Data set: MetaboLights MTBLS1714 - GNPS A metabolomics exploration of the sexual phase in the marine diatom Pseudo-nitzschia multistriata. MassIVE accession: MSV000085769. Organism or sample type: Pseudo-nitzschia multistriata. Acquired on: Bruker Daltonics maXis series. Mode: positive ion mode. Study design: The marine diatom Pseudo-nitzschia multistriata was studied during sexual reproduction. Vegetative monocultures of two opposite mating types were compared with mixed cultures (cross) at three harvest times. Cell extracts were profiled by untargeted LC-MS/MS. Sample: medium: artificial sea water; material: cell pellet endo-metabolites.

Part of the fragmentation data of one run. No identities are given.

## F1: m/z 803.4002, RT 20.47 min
86.0964|54
125.0003|60
184.0737|360
555.2211|47
803.3987|999

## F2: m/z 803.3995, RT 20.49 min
184.0738|253
226.9519|33
329.0272|46
575.1928|24
803.3995|999

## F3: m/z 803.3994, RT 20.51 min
86.0959|26
124.9998|20
184.0738|152
228.9753|19
270.9861|21
329.0274|42
555.2228|27
575.1921|26
803.3997|999

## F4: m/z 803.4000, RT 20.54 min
125.0002|27
184.0742|145
226.9521|19
270.9866|25
329.0278|44
555.2205|21
575.1909|27
803.3996|999

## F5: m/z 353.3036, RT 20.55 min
113.0781|51
353.3036|999

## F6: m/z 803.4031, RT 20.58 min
86.0963|52
184.0736|332
226.9531|66
329.0291|43
555.2217|40
803.3996|999

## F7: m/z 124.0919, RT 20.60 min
83.0607|141
107.0730|93
122.0969|999

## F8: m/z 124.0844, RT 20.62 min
83.0606|53
106.0660|29
122.0970|402
124.0874|999

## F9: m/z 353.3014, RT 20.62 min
90.9775|52
353.3031|999

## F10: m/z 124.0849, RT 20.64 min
82.0654|20
83.0603|34
106.0653|25
122.0965|282
124.0872|999

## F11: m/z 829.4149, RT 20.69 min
226.9516|76
283.0180|52
829.4146|999

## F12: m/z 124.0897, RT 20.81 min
83.0608|53
107.0730|31
122.0968|423
124.0873|999
